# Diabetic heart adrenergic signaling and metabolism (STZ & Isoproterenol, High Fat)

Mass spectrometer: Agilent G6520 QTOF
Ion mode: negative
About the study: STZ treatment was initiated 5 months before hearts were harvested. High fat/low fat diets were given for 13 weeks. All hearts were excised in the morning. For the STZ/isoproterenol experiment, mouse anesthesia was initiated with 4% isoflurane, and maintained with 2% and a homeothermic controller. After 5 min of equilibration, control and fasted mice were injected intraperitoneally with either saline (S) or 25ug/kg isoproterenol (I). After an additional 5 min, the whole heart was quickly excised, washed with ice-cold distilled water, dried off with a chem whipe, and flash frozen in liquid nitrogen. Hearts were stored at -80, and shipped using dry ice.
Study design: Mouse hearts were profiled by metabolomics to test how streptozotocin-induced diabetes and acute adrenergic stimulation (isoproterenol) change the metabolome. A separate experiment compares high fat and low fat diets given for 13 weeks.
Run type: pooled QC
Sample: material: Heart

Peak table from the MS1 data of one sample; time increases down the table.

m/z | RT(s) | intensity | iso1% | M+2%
501.248 | 1599 | 1.0e3 | - | -
671.320 | 1599 | 9.4e2 | 48 | -
709.334 | 1599 | 8.8e2 | - | -
404.215 | 1599 | 8.1e2 | - | -
196.892 | 1600 | 1.4e3 | - | -
617.326 | 1600 | 1.4e3 | - | -
591.310 | 1600 | 1.3e3 | - | -
673.333 | 1600 | 1.1e3 | 58 | -
645.336 | 1600 | 9.9e2 | - | -
268.889 | 1600 | 9.7e2 | - | -
314.893 | 1600 | 8.7e2 | - | -
699.356 | 1601 | 1.6e3 | - | -
601.302 | 1601 | 1.2e3 | 56 | 56
274.868 | 1601 | 1.1e3 | - | -
448.248 | 1601 | 8.2e2 | - | -
659.324 | 1601 | 8.1e2 | - | -
270.885 | 1601 | 8.1e2 | - | -
433.277 | 1602 | 3.5e3 | - | -
487.264 | 1602 | 2.4e3 | 35 | -
416.252 | 1602 | 1.2e3 | - | -
643.335 | 1602 | 1.1e3 | - | -
697.328 | 1602 | 1.1e3 | - | -
753.350 | 1602 | 1.0e3 | - | -
700.344 | 1602 | 9.4e2 | - | -
735.337 | 1602 | 8.5e2 | - | -
198.943 | 1603 | 1.8e3 | - | -
701.345 | 1603 | 1.2e3 | - | -
637.331 | 1603 | 9.5e2 | - | -
463.254 | 1604 | 1.1e3 | - | -
515.265 | 1604 | 8.3e2 | - | -
673.344 | 1605 | 1.3e3 | - | -
459.287 | 1605 | 1.2e3 | - | -
663.322 | 1605 | 1.1e3 | - | -
434.273 | 1605 | 1.1e3 | - | -
174.050 | 1605 | 1.0e3 | - | -
247.033 | 1605 | 9.0e2 | - | -
407.261 | 1606 | 2.4e3 | - | -
434.277 | 1606 | 1.2e3 | - | -
309.087 | 1606 | 1.1e3 | - | -
435.262 | 1606 | 1.0e3 | - | -
675.337 | 1606 | 8.9e2 | - | -
489.264 | 1607 | 1.7e3 | - | -
312.894 | 1607 | 1.6e3 | - | -
157.114 | 1608 | 2.1e3 | - | -
449.270 | 1608 | 1.6e3 | - | -
196.894 | 1608 | 1.5e3 | - | -
242.165 | 1608 | 9.6e2 | - | -
473.260 | 1608 | 8.4e2 | - | -
635.298 | 1609 | 2.8e3 | 41 | -
661.340 | 1609 | 9.9e2 | - | -
390.238 | 1609 | 8.8e2 | - | -
609.307 | 1609 | 8.2e2 | - | -
402.996 | 1610 | 1.2e3 | - | -
432.245 | 1610 | 9.6e2 | - | -
503.256 | 1610 | 9.1e2 | - | -
293.878 | 1610 | 8.4e2 | - | -
589.252 | 1611 | 2.4e3 | 35 | -
679.194 | 1611 | 1.8e3 | 50 | -
272.870 | 1611 | 1.6e3 | - | -
581.348 | 1611 | 1.4e3 | - | -
393.016 | 1611 | 1.0e3 | - | -
509.114 | 1611 | 8.5e2 | - | -
515.272 | 1611 | 8.3e2 | - | -
563.095 | 1612 | 1.5e3 | - | -
486.628 | 1612 | 8.7e2 | - | -
447.002 | 1612 | 8.4e2 | - | -
581.342 | 1613 | 1.2e3 | - | -
611.292 | 1614 | 2.9e3 | 38 | -
171.128 | 1615 | 2.4e3 | - | -
563.234 | 1615 | 2.0e3 | 30 | -
423.253 | 1615 | 8.5e2 | - | -
315.237 | 1615 | 8.3e2 | - | -
401.033 | 1617 | 1.6e3 | - | -
280.968 | 1617 | 1.4e3 | - | -
327.215 | 1617 | 1.2e3 | - | -
463.270 | 1617 | 9.2e2 | - | -
330.962 | 1618 | 1.5e3 | - | -
998.459 | 1618 | 1.1e3 | - | -
346.054 | 1618 | 9.8e2 | - | -
335.171 | 1618 | 9.8e2 | - | -
473.267 | 1619 | 9.7e2 | - | -
1123.263 | 1619 | 9.4e2 | 75 | -
335.886 | 1619 | 8.9e2 | - | -
345.053 | 1620 | 2.1e3 | - | -
998.687 | 1620 | 8.6e2 | - | -
399.036 | 1621 | 2.6e3 | 36 | -
380.959 | 1621 | 2.4e3 | - | -
444.958 | 1621 | 1.4e3 | - | -
110.995 | 1621 | 9.2e2 | - | -
345.098 | 1622 | 1.9e3 | - | -
489.266 | 1622 | 1.0e3 | - | -
257.912 | 1623 | 1.8e3 | - | -
667.294 | 1623 | 1.5e3 | 46 | -
581.335 | 1623 | 8.7e2 | - | -
430.956 | 1624 | 3.7e3 | - | -
494.946 | 1624 | 1.7e3 | - | -
199.159 | 1625 | 1.3e3 | - | -
1123.141 | 1625 | 9.4e2 | - | -
293.168 | 1626 | 1.0e3 | - | -
480.951 | 1627 | 2.5e3 | - | -
1123.383 | 1627 | 1.2e3 | - | -
544.943 | 1628 | 1.2e3 | - | -
423.028 | 1628 | 1.1e3 | - | -
487.262 | 1629 | 1.1e3 | - | -
213.173 | 1629 | 9.1e2 | - | -
214.904 | 1630 | 1.1e3 | - | -
530.946 | 1630 | 9.6e2 | - | -
461.258 | 1631 | 1.2e3 | - | -
309.160 | 1633 | 1.7e3 | - | -
353.186 | 1633 | 8.7e2 | - | -
227.190 | 1634 | 3.8e3 | 14 | -
639.320 | 1634 | 1.6e3 | 53 | -
297.141 | 1634 | 1.2e3 | - | -
383.051 | 1634 | 1.1e3 | - | -
297.137 | 1635 | 1.3e3 | - | -
408.145 | 1635 | 8.6e2 | - | -
385.044 | 1635 | 8.6e2 | - | -
253.205 | 1636 | 8.3e2 | - | -
176.891 | 1636 | 8.2e2 | - | -
214.902 | 1637 | 1.1e3 | - | -
523.086 | 1637 | 1.1e3 | - | -
478.182 | 1637 | 8.2e2 | - | -
463.256 | 1638 | 8.1e2 | - | -
241.205 | 1639 | 2.7e3 | - | -
327.217 | 1640 | 3.0e3 | 30 | -
303.218 | 1640 | 2.2e3 | 25 | -
411.225 | 1640 | 8.2e2 | - | -
359.101 | 1641 | 2.3e3 | 37 | -
489.262 | 1641 | 9.4e2 | - | -
305.232 | 1641 | 8.8e2 | - | -
325.169 | 1642 | 4.4e3 | 23 | -
329.235 | 1642 | 1.4e3 | - | -
349.189 | 1642 | 1.4e3 | - | -
155.937 | 1642 | 8.7e2 | - | -
971.471 | 1643 | 1.4e3 | - | -
543.079 | 1644 | 4.1e3 | 46 | 39
579.055 | 1644 | 2.7e3 | 54 | -
599.294 | 1644 | 1.8e3 | 37 | -
337.190 | 1644 | 1.6e3 | - | -
485.065 | 1644 | 1.6e3 | - | -
524.264 | 1644 | 1.4e3 | - | -
176.035 | 1644 | 1.2e3 | - | -
409.218 | 1645 | 3.1e3 | 23 | -
307.180 | 1645 | 1.8e3 | - | -
427.120 | 1645 | 1.8e3 | 37 | -
289.046 | 1645 | 1.1e3 | - | -
381.213 | 1645 | 9.6e2 | - | -
569.077 | 1645 | 8.8e2 | - | -
487.061 | 1646 | 1.7e3 | 43 | -
593.107 | 1646 | 1.5e3 | 56 | 68
517.121 | 1646 | 1.0e3 | - | -
463.101 | 1646 | 9.0e2 | - | -
972.473 | 1646 | 8.8e2 | - | -
595.295 | 1647 | 4.4e3 | 40 | 18
339.185 | 1647 | 2.4e3 | 18 | -
581.050 | 1647 | 1.6e3 | - | -
539.123 | 1647 | 1.0e3 | - | -
272.869 | 1649 | 1.4e3 | - | -
556.302 | 1649 | 1.3e3 | 42 | -
430.955 | 1649 | 1.2e3 | - | -
351.204 | 1649 | 1.0e3 | - | -
435.246 | 1649 | 1.0e3 | - | -
194.897 | 1650 | 2.8e3 | - | -
269.234 | 1650 | 1.7e3 | - | -
828.961 | 1650 | 1.5e3 | - | -
272.872 | 1650 | 1.3e3 | - | -
289.042 | 1650 | 8.2e2 | - | -
321.194 | 1651 | 1.3e3 | - | -
433.276 | 1652 | 1.4e3 | - | -
395.235 | 1653 | 1.0e3 | - | -
557.434 | 1654 | 2.1e3 | 47 | -
777.263 | 1654 | 9.2e2 | 48 | -
311.154 | 1655 | 1.4e3 | - | -
325.016 | 1655 | 1.1e3 | - | -
466.106 | 1655 | 1.0e3 | - | -
699.300 | 1656 | 1.0e3 | - | -
247.034 | 1656 | 9.3e2 | - | -
653.070 | 1657 | 1.4e3 | 57 | 63
765.500 | 1657 | 9.9e2 | - | -
520.093 | 1658 | 1.2e3 | - | -
176.886 | 1659 | 8.4e2 | - | -
818.542 | 1661 | 1.0e3 | - | -
309.264 | 1662 | 1.0e3 | - | -
138.931 | 1662 | 8.4e2 | - | -
461.732 | 1663 | 1.7e3 | - | -
635.324 | 1663 | 8.2e2 | - | -
909.512 | 1665 | 1.5e3 | - | -
176.037 | 1665 | 1.1e3 | - | -
259.906 | 1665 | 9.1e2 | - | -
461.234 | 1666 | 3.7e3 | - | -
479.156 | 1668 | 4.3e3 | 32 | -
393.224 | 1668 | 2.1e3 | - | -
559.450 | 1669 | 2.5e3 | - | -
959.943 | 1669 | 1.3e3 | - | -
584.331 | 1670 | 8.5e2 | - | -
945.470 | 1671 | 1.4e3 | - | -
773.487 | 1671 | 1.2e3 | - | -
1067.462 | 1671 | 9.0e2 | - | -
533.434 | 1671 | 8.1e2 | - | -
369.218 | 1672 | 1.1e3 | - | -
